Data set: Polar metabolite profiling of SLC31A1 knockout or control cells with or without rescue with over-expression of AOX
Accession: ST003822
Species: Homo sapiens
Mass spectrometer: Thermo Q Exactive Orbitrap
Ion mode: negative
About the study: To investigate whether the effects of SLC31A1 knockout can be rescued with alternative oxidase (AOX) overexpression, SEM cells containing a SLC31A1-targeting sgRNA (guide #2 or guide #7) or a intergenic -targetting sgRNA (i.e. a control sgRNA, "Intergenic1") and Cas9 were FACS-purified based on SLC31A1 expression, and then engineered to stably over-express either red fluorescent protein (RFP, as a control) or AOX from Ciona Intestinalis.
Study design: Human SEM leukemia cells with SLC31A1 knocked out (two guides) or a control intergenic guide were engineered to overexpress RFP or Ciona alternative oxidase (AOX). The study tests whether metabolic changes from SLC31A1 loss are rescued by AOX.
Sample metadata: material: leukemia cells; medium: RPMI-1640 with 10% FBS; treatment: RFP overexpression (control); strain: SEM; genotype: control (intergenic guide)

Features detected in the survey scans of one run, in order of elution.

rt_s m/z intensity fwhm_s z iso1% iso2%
540 838.141 1.0e6 12 - - -
540 157.014 6.8e5 24 - - -
540 423.079 6.5e5 16 - - -
540 371.084 4.2e5 9 - - -
540 397.965 2.5e5 6 - - -
540 355.052 2.4e5 4 - - -
540 565.037 2.1e5 4 - - -
540 408.006 1.9e5 4 - - -
542 662.104 6.3e5 9 - - -
542 334.076 5.1e5 68 - - -
542 361.048 4.9e5 25 - - -
542 540.054 3.6e5 9 1 9 -
542 137.025 2.5e5 7 - - -
542 345.083 2.2e5 4 - - -
542 227.202 2.2e5 4 - - -
542 380.093 1.8e5 4 - - -
543 507.080 3.0e5 28 - - -
543 335.043 1.3e6 3 - - -
543 570.999 1.1e6 3 1 14 -
543 347.043 1.1e6 3 - - -
543 332.076 7.1e5 58 - - -
543 229.987 7.0e5 4 - - -
543 181.992 6.3e5 19 - - -
543 166.044 5.2e5 12 - - -
543 193.035 5.1e5 10 - - -
543 276.987 5.1e5 4 - - -
543 309.047 4.6e5 4 - - -
543 363.038 4.5e5 4 - - -
543 467.115 3.5e5 24 - - -
543 441.089 3.1e5 22 1 16 -
543 334.047 3.0e5 4 - - -
543 343.043 3.0e5 4 - - -
543 139.004 2.5e5 21 - - -
543 350.976 2.3e5 6 - - -
543 275.013 2.0e5 4 - - -
543 263.089 1.9e5 6 - - -
543 463.110 1.8e5 4 - - -
543 309.064 1.8e5 4 - - -
544 301.057 2.4e5 19 - - -
544 575.109 8.2e4 25 - - -
545 175.045 9.1e5 9 - - -
545 379.069 5.0e5 6 1 7 64
545 201.021 4.8e5 27 - - -
545 309.019 3.6e5 9 1 6 -
545 337.078 3.3e5 9 - - -
545 261.073 3.2e5 11 - - -
545 291.072 2.9e5 6 - - -
545 349.042 2.3e5 6 - - -
545 593.119 2.1e5 21 - - -
545 390.038 2.1e5 4 - - -
545 339.960 1.7e5 4 - - -
545 571.054 1.6e5 4 - - -
545 273.093 1.6e5 4 - - -
545 506.085 1.6e5 10 - - -
546 324.066 3.1e5 34 - - -
546 229.977 1.1e6 9 1 2 -
546 410.103 8.3e5 37 - - -
546 379.089 6.6e5 20 - - -
546 161.046 5.1e5 10 - - -
546 76.970 4.5e5 10 - - -
546 392.092 4.2e5 24 1 33 -
546 189.004 4.0e5 6 - - -
546 396.999 3.3e5 8 1 43 -
546 431.096 2.5e5 7 - - -
546 663.107 2.4e5 9 - - -
546 454.092 1.6e5 4 - - -
546 294.056 1.3e5 4 - - -
546 478.072 1.3e5 4 - - -
547 573.033 3.5e5 13 1 17 7
548 368.056 1.3e6 37 - - -
548 182.010 1.1e6 13 - - -
548 327.048 4.7e5 13 1 7 -
548 113.036 3.4e5 9 - - -
548 377.073 2.8e5 12 - - -
548 139.023 2.7e5 152 - - -
548 283.265 2.0e5 45 - - -
548 273.073 1.8e5 21 - - -
548 479.085 1.6e5 4 - - -
548 378.074 1.6e5 9 - - -
548 231.063 1.5e5 4 - - -
548 389.073 1.5e5 7 - - -
548 458.040 1.3e5 39 - - -
548 417.067 1.2e5 4 - - -
548 262.065 1.1e5 4 - - -
548 408.115 9.5e4 12 - - -
549 278.060 1.1e6 37 - - -
549 188.056 6.1e5 10 - - -
549 386.066 5.5e5 27 - - -
549 197.007 5.3e5 28 - - -
549 287.041 4.8e5 10 1 5 -
549 425.094 4.2e5 26 - - -
549 178.992 3.6e5 46 - - -
549 211.025 3.5e5 7 - - -
549 159.030 1.8e5 9 - - -
549 253.057 1.5e5 4 - - -
549 247.093 1.5e5 4 - - -
549 397.111 1.2e5 4 - - -
549 553.108 9.0e4 4 - - -
551 175.010 1.1e6 10 - - -
551 291.036 5.6e5 12 - - -
551 165.067 5.4e5 28 - - -
551 135.056 5.4e5 19 - - -
551 219.051 5.2e5 15 - - -
551 259.046 3.2e5 29 - - -
551 114.020 2.5e5 15 - - -
551 349.079 2.3e5 15 - - -
551 392.053 2.3e5 20 - - -
551 255.063 2.2e5 10 - - -
551 505.064 1.9e5 16 - - -
551 389.035 1.9e5 7 - - -
551 361.078 1.9e5 18 1 12 -
551 399.079 1.7e5 4 - - -
551 395.064 1.6e5 12 - - -
551 281.052 1.4e5 9 - - -
551 350.063 1.3e5 4 - - -
551 262.057 1.2e5 4 - - -
551 295.886 1.1e5 4 - - -
551 440.106 1.1e5 4 - - -
551 431.066 1.0e5 12 - - -
551 419.065 9.9e4 6 - - -
552 461.075 1.1e6 26 1 22 -
552 393.049 1.0e6 23 - - -
552 71.014 1.0e6 6 - - -
552 292.068 6.0e5 22 - - -
552 199.025 2.8e5 12 - - -
552 153.019 2.4e5 21 - - -
552 133.014 2.4e5 12 - - -
552 223.046 2.2e5 12 - - -
552 96.009 1.9e5 19 - - -
552 411.079 1.5e5 4 - - -
552 233.031 1.4e5 7 - - -
552 172.026 1.3e5 6 - - -
552 227.068 1.2e5 4 - - -
552 269.030 1.1e5 4 - - -
552 426.097 1.0e5 9 - - -
552 448.079 9.7e4 15 - - -
552 276.045 8.8e4 4 - - -
552 310.079 8.4e4 4 - - -
552 296.071 8.4e4 4 - - -
552 378.104 8.3e4 4 - - -
552 408.060 8.1e4 9 - - -
553 337.042 4.7e5 18 - - -
553 481.083 1.6e5 19 - - -
553 387.067 1.6e5 29 - - -
553 315.013 1.6e5 6 - - -
553 468.100 1.5e5 21 - - -
553 309.083 1.4e5 4 - - -
553 499.095 1.1e5 21 - - -
553 337.059 1.1e5 4 - - -
553 609.116 9.4e4 9 - - -
553 365.055 9.2e4 18 - - -
555 394.067 8.7e4 6 - - -
555 254.991 5.3e5 7 - - -
555 361.023 5.0e5 18 - - -
555 235.046 3.8e5 27 - - -
555 177.004 3.5e5 9 - - -
555 148.994 3.4e5 70 - - -
555 278.947 2.8e5 11 - - -
555 171.030 2.6e5 49 - - -
555 331.032 2.5e5 12 1 29 -
555 123.009 2.2e5 37 - - -
555 451.073 2.0e5 6 - - -
555 120.999 1.6e5 22 - - -
555 151.994 1.4e5 6 - - -
555 410.028 1.3e5 10 - - -
555 262.057 1.2e5 4 - - -
555 232.946 1.1e5 9 - - -
555 362.043 1.0e5 3 - - -
555 553.106 9.1e4 6 - - -
555 537.073 9.1e4 4 - - -
555 476.116 8.5e4 3 - - -
555 293.071 8.4e4 9 - - -
555 327.034 8.3e4 9 - - -
555 503.104 7.5e4 4 - - -
556 394.053 1.6e5 10 - - -
556 337.089 1.0e5 12 - - -
556 161.009 8.0e5 40 - - -
556 154.015 5.7e5 33 - - -
556 293.052 5.2e5 27 - - -
556 165.020 5.0e5 526 - - -
556 221.031 3.5e5 12 - - -
556 460.079 3.5e5 24 - - -
556 279.939 3.2e5 11 - - -
556 137.024 2.5e5 49 - - -
556 355.052 2.3e5 18 - - -
556 256.237 1.7e5 15 - - -
556 360.026 1.5e5 16 - - -
556 126.020 1.4e5 6 - - -
556 325.067 1.3e5 4 - - -
556 406.070 1.0e5 13 - - -
556 353.035 1.0e5 7 - - -
556 618.102 1.0e5 4 - - -
556 292.086 9.9e4 4 - - -
556 490.073 9.4e4 9 - - -
556 390.104 8.0e4 6 - - -
556 346.086 7.4e4 7 - - -
558 175.012 6.9e5 10 - - -
558 175.041 4.4e5 7 - - -
558 265.020 3.1e5 21 - - -
558 467.106 2.4e5 13 - - -
